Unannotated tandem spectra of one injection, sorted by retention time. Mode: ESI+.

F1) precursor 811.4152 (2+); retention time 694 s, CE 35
m/z;int
308.1599;4
666.5181;14
680.2876;48
681.0933;12
723.0287;16
727.8076;4
736.8398;100
737.5599;21
788.5189;24
793.6921;9
801.8759;3
994.5473;4
995.4083;3
1065.4224;4
1066.4258;8
1164.4111;7
1165.5007;23
1166.5333;6
1221.5811;5
1222.6106;7

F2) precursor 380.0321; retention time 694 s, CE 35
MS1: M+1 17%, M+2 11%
m/z;int
311.9532;100

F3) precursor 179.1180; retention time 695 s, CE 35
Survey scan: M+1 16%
m/z;int
105.0978;5
107.0211;5
108.9854;4
119.0730;17
121.1644;6
132.9698;55
137.8400;28
147.0886;32
151.0682;51
156.1347;12
159.1189;6
161.0348;100
162.2019;14
167.1515;4
170.1624;10

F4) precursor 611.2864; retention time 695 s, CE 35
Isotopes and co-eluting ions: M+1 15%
m/z;int
195.0938;14
196.1296;10
197.1714;5
236.1735;7
365.2794;6
366.3187;11
367.2209;11
368.3132;4
369.2484;7
370.2341;8
397.2152;37
398.2720;63
399.2643;85
436.1798;6
437.1691;10
438.2677;15
448.2730;19
449.2296;58
450.2264;100
578.3773;4
579.3132;44
594.2089;4

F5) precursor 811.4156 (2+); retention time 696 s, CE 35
m/z;int
666.3241;11
667.0726;3
680.2536;38
681.0184;13
722.7993;8
723.5980;4
728.5980;4
736.9196;100
738.0164;5
788.5397;19
793.2173;4
793.8437;6
794.5294;3
802.0682;4
1065.4667;4
1066.3839;8
1164.5818;10
1165.5183;14
1166.4919;5
1221.5696;4
1222.5590;6

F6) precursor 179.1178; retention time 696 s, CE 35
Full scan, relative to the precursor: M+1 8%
m/z;int
89.0035;4
115.1230;3
119.0867;7
125.1466;12
132.1506;9
133.0466;63
136.1343;5
138.1281;19
143.1228;4
146.9852;32
147.9866;3
149.9530;3
151.1402;48
156.0101;11
161.1285;100

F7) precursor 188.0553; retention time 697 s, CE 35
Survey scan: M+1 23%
m/z;int
170.0540;100

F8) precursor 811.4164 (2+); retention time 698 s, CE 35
m/z;int
666.2773;11
666.9760;5
680.3616;70
681.4908;4
722.7755;15
723.5266;7
728.4731;3
736.8087;100
737.4468;37
788.3213;21
789.1014;8
793.5657;9
802.0544;5
995.3689;5
1065.4431;5
1066.4009;7
1164.6167;8
1165.5349;18
1166.5181;6
1221.5542;4
1222.5699;9
1223.5234;4

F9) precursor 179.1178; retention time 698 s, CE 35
m/z;int
121.1513;8
123.0936;10
125.0618;4
133.1352;69
136.0460;4
137.1294;15
137.9748;18
139.9853;3
147.0240;24
149.1577;4
151.0368;60
156.0893;4
158.0753;36
161.2067;100
162.0909;3
171.2015;7

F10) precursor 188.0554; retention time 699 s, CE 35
m/z;int
170.0313;100

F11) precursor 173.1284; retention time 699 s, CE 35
m/z;int
72.0642;4
73.0355;5
77.0596;7
81.0921;4
89.9750;4
99.9486;5
114.9537;4
116.0453;8
117.1539;8
128.1352;9
129.1463;20
131.1734;22
132.0536;67
140.0641;5
141.1042;6
142.9004;33
145.0209;62
152.1889;23
155.0135;100
156.1322;21
158.1365;8
164.0039;55

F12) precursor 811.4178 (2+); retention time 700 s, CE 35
m/z;int
666.5963;14
680.3821;64
681.3846;3
722.7516;13
723.6219;3
727.8697;4
728.4891;4
736.7645;100
737.4798;31
788.2761;21
788.9691;12
793.5734;15
802.0323;5
994.4415;3
995.4410;4
1065.3958;4
1066.4823;7
1164.4392;8
1165.4921;20
1166.4838;5
1221.5256;4
1222.5092;11

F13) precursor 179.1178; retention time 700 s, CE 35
m/z;int
106.9864;3
117.1054;7
123.0609;7
133.1162;40
138.0848;13
143.1212;4
147.1123;34
150.0446;5
151.0310;61
161.0922;100
161.9003;9

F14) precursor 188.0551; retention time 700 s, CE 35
m/z;int
170.0251;100

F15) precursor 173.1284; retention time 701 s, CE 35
m/z;int
81.0503;5
99.9567;4
113.1472;7
127.1495;28
128.1187;4
129.1488;7
130.1356;11
131.0696;18
132.0388;69
137.0702;8
141.1223;3
143.0775;9
145.1704;46
149.8386;21
152.1400;6
155.0056;100
156.1240;15

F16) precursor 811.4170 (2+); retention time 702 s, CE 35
m/z;int
666.4073;16
679.7951;10
680.4586;42
722.9662;13
728.4661;4
736.9302;100
737.8917;6
788.4901;18
793.6580;10
995.4838;3
1065.4819;4
1066.4695;4
1164.4357;7
1165.5203;16
1166.4880;4
1221.4908;3
1222.4984;6

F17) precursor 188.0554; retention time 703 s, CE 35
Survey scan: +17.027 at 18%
m/z;int
170.0336;100

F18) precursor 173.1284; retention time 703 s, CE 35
m/z;int
59.0587;10
86.0641;6
90.9880;6
97.0506;3
99.0358;7
100.1002;8
114.1533;5
127.0923;36
128.1268;8
131.0346;18
131.9987;100
141.1304;3
143.1438;17
152.1610;41
155.0901;76
156.1691;33
163.8299;47

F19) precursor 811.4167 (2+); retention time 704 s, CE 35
m/z;int
666.1970;12
666.9654;6
680.2534;57
680.9389;16
723.0307;16
728.0659;6
736.7697;100
737.4713;40
788.4941;23
793.6191;12
995.4663;4
1065.4709;3
1066.4347;7
1164.6509;13
1165.5547;18
1166.5691;6
1221.4958;5
1222.5182;9

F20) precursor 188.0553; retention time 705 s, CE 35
m/z;int
170.0336;100

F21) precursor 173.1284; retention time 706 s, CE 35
m/z;int
77.0358;7
81.0109;4
90.1065;3
99.0829;7
111.1387;12
111.9680;6
112.9729;5
117.1056;17
127.0680;25
128.1569;8
128.9655;7
130.0887;16
131.1441;30
132.1057;73
143.0450;14
145.1748;70
149.9683;10
153.1218;16
155.0844;100
156.1152;63
163.8417;18

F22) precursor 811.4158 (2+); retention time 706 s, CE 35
m/z;int
666.6479;13
680.3462;50
722.9977;14
727.9933;4
736.3026;12
736.9911;100
737.9255;5
788.5510;19
793.3465;6
794.0228;6
802.1072;3
995.4519;3
1066.3386;7
1164.4991;8
1165.4500;16
1166.3811;6
1221.6306;3
1222.5537;8

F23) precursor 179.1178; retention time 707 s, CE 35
m/z;int
95.0382;12
116.9796;9
119.0108;10
121.9937;4
123.0293;6
125.0439;6
132.9243;73
137.1571;15
138.1631;19
147.0095;41
151.1541;42
155.8190;5
161.0888;100
162.0030;7
163.1578;5

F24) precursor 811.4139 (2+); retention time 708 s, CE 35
m/z;int
666.4026;11
680.4039;51
722.8494;10
727.9974;4
736.8741;100
737.9517;7
788.5115;18
793.8015;8
802.1896;3
1065.4377;4
1066.4038;6
1164.5371;6
1165.5126;14
1166.4624;5
1222.5785;6

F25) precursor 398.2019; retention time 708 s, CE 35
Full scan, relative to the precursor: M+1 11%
m/z;int
132.1158;100
251.1523;4
266.2157;4
324.2335;7
354.0076;3
366.3807;7
380.1674;3
388.7428;8

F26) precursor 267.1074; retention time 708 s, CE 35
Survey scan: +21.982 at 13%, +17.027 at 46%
m/z;int
122.1334;5
150.1442;100
203.0920;11
204.2016;5
221.1643;8
221.8763;5
232.1896;3
237.2948;10
239.0601;16
240.0447;8
249.0766;34
250.1435;13
258.2390;11

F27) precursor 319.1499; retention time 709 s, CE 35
m/z;int
132.1078;100
188.0629;4

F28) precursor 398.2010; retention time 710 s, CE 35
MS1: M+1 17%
m/z;int
132.1202;100
251.2982;3
323.9011;6
366.2155;10
367.0847;3
388.7654;6

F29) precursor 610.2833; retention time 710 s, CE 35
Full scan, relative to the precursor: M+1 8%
m/z;int
195.0669;15
196.0863;5
236.2865;7
237.2029;4
365.2209;6
366.3004;15
368.2477;7
369.2225;10
397.2122;48
398.2419;95
435.3384;3
436.1876;7
437.2211;11
448.2102;53
449.1783;100
578.1493;39
592.2355;4
593.2680;3

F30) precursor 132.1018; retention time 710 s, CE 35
m/z;int
86.0953;100

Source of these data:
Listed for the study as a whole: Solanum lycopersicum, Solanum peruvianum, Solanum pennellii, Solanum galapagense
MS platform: LTQ-FT (Thermo Fisher Scientific)
Run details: cultivar: LA1777; tissue: fruit; organism: Solanum habrochaites
Study: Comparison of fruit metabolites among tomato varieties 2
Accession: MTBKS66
